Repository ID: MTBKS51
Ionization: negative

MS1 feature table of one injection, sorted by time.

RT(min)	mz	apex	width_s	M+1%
13.32	113.928	1.0e1	7	-
13.34	113.934	1.3e1	5	-
13.35	145.929	6.0e0	5	-
13.36	102.949	2.4e1	4	-
13.36	309.192	1.0e1	5	-
13.37	641.429	8.4e0	8	-
13.37	127.941	6.1e0	4	-
13.38	125.932	3.1e1	22	-
13.38	274.796	1.1e1	5	-
13.39	706.469	8.1e0	4	-
13.40	101.932	1.7e1	5	-
13.40	216.866	1.3e1	6	-
13.40	118.934	1.5e1	6	-
13.42	134.899	2.3e1	44	-
13.42	174.874	2.2e1	8	-
13.42	114.939	2.0e1	7	-
13.43	169.885	8.1e0	7	-
13.44	199.858	3.3e1	13	-
13.45	144.928	4.4e1	56	-
13.45	465.342	1.0e1	4	-
13.45	109.946	6.1e0	4	-
13.46	833.529	7.1e0	5	-
13.47	201.855	1.1e1	6	-
13.49	174.865	2.3e1	5	-
13.49	299.270	7.1e0	6	-
13.51	838.504	3.6e1	10	-
13.51	102.954	1.9e1	5	-
13.51	128.934	1.5e1	5	-
13.51	113.929	1.4e1	8	-
13.51	325.196	1.2e1	4	-
13.51	103.923	7.2e0	8	-
13.51	311.174	1.6e1	6	-
13.51	112.988	1.5e1	12	-
13.51	183.018	1.0e1	5	-
13.52	118.927	1.6e1	5	-
13.52	184.872	8.1e0	5	-
13.52	192.932	7.8e0	3	-
13.56	146.937	1.4e1	8	-
13.56	316.886	6.1e0	6	-
13.56	102.949	2.5e1	8	-
13.57	837.488	6.5e1	17	-
13.58	840.494	1.1e1	5	-
13.58	173.871	1.0e1	7	-
13.59	316.886	6.1e0	6	-
13.61	174.867	2.1e1	9	-
13.61	939.413	6.1e0	5	-
13.62	837.500	6.4e1	8	-
13.63	697.498	1.4e1	2	-
13.63	129.937	1.2e1	6	-
13.67	685.493	9.1e0	4	-
13.68	200.859	2.6e1	9	-
13.68	486.290	2.6e1	9	-
13.68	160.917	5.1e0	4	-
13.69	114.941	2.4e1	10	-
13.71	172.864	9.1e0	3	-
13.71	142.942	6.3e0	4	-
13.72	765.393	1.3e1	4	-
13.72	162.987	1.0e1	7	-
13.73	128.935	1.1e1	2	-
13.74	114.938	2.3e1	6	-
13.74	112.986	1.2e1	6	-
13.74	184.863	9.1e0	6	-
13.75	772.447	7.1e0	5	-
13.76	145.928	8.1e0	5	-
13.76	714.183	6.1e0	4	-
13.77	113.928	8.1e0	4	-
13.78	125.933	4.1e1	26	-
13.79	838.498	4.2e1	9	-
13.79	137.010	2.4e1	6	-
13.79	706.462	1.9e1	21	-
13.80	183.859	9.9e0	4	-
13.81	189.860	1.1e1	4	-
13.82	736.491	9.1e0	5	-
13.82	146.945	9.0e0	5	-
13.83	370.796	7.1e0	6	-
13.83	200.864	2.1e1	6	-
13.83	129.940	8.1e0	8	-
13.83	128.935	7.1e0	4	-
13.84	109.941	8.0e0	4	-
13.85	144.925	4.5e1	14	-
13.85	101.937	1.9e1	17	-
13.88	325.187	1.5e1	6	-
13.89	127.933	7.1e0	5	-
13.89	941.413	6.1e0	2	-
13.90	200.860	3.3e1	13	-
13.90	216.863	2.0e1	7	-
13.90	713.208	1.5e1	7	-
13.90	300.883	5.3e0	2	-
13.91	136.890	1.0e1	5	-
13.92	145.932	1.2e1	7	-
13.93	684.522	1.0e1	3	-
13.93	104.935	6.1e0	4	-
13.94	485.289	5.3e1	30	-
13.96	112.991	1.4e1	7	-
13.96	344.872	8.1e0	6	-
13.96	192.934	7.1e0	5	-
13.97	136.900	1.4e1	5	-
13.97	429.796	7.2e0	2	-
13.97	572.451	7.1e0	6	-
14.00	141.927	7.1e0	3	-
14.00	451.353	1.7e1	5	-
14.01	183.015	1.1e1	5	-
14.02	805.447	1.2e1	4	-
14.02	288.792	7.1e0	4	-
14.03	137.012	2.2e1	35	-
14.03	172.868	1.4e1	3	-
14.04	486.288	1.6e1	3	-
14.04	709.493	1.0e1	3	-
14.05	199.858	3.6e1	10	-
14.05	174.867	1.9e1	4	-
14.05	118.931	1.8e1	5	-
14.05	685.483	1.5e1	5	-
14.06	706.463	1.9e1	4	-
14.06	272.799	1.2e1	4	-
14.07	101.937	1.7e1	3	-
14.08	705.447	3.7e1	4	-
14.08	325.188	1.7e1	6	-
14.11	125.930	3.4e1	2	-
14.11	113.927	1.3e1	5	-
14.11	146.929	9.1e0	3	-
14.11	805.629	7.4e0	5	-
14.11	717.534	6.1e0	5	-
14.12	136.893	1.1e1	3	-
14.13	102.936	2.1e1	6	-
14.13	176.861	1.3e1	3	-
14.15	200.864	2.9e1	9	-
14.16	706.471	2.0e1	9	-
14.16	142.948	9.1e0	3	-
14.16	114.938	2.6e1	5	-
14.16	118.933	1.5e1	5	-
14.17	172.869	1.5e1	8	-
14.17	300.792	5.1e0	3	-
14.18	823.495	8.0e0	5	-
14.19	838.496	4.8e1	25	-
14.19	685.491	1.8e1	3	-
14.19	447.257	1.7e1	4	-
14.19	104.935	7.2e0	5	-
14.21	839.483	1.9e1	3	-
14.22	199.854	3.5e1	15	-
14.22	276.793	8.1e0	3	-
14.23	199.858	4.3e1	4	-
14.23	451.341	2.1e1	3	-
14.24	705.461	4.5e1	24	-
14.24	102.941	1.9e1	4	-
14.24	176.864	1.3e1	7	-
14.25	184.859	9.0e0	5	-
14.26	697.498	2.0e1	6	-
14.27	174.868	2.5e1	5	-
14.27	113.928	2.0e1	7	-
14.27	197.865	9.1e0	7	-
14.27	789.540	6.5e0	4	-
14.27	125.932	3.6e1	14	-
14.27	134.896	2.6e1	9	-
14.28	274.798	1.1e1	3	-
14.28	452.333	8.1e0	7	-
14.29	129.935	1.2e1	4	-
14.30	118.928	1.6e1	4	-
14.33	101.933	2.5e1	15	-
14.33	127.937	8.5e0	3	-
14.33	325.192	2.3e1	10	-
14.33	272.796	1.8e1	7	-
14.33	123.909	8.1e0	2	-
14.34	113.927	1.4e1	3	-
14.34	176.861	1.1e1	7	-
14.35	201.864	1.5e1	4	-
14.36	838.494	5.0e1	5	-
14.37	685.489	1.3e1	8	-
14.38	173.885	8.1e0	6	-
14.39	199.856	4.3e1	11	-
14.39	114.935	1.9e1	4	-
14.40	118.934	1.8e1	8	-
14.40	145.926	1.1e1	4	-
14.40	925.247	1.0e1	4	-
14.41	447.252	1.3e1	9	-
14.43	114.938	2.1e1	10	-
14.44	966.788	9.1e0	7	-
14.44	197.863	7.7e0	4	-
14.45	136.896	1.4e1	12	-
14.46	485.288	3.7e1	6	-
14.46	325.192	2.5e1	5	-
14.49	216.854	2.2e1	5	-
14.49	102.943	3.0e1	3	-
14.49	113.930	2.0e1	13	-
14.50	705.457	5.3e1	37	-
14.50	112.987	2.6e1	9	-
14.50	101.933	2.4e1	6	-
14.50	329.138	1.7e1	5	-
14.51	201.860	1.2e1	5	-
14.51	1133.832	1.1e1	4	-
14.53	466.339	9.1e0	4	-
14.55	683.510	1.2e1	3	-
14.55	679.408	8.3e0	4	-
14.55	325.189	2.7e1	3	-
14.56	199.858	4.6e1	9	-
14.58	655.438	4.3e1	4	-
14.58	200.863	3.7e1	13	-
14.58	137.015	1.4e1	8	-
14.60	276.794	1.3e1	6	-
14.60	839.496	2.8e1	4	-
14.60	697.493	2.5e1	7	-
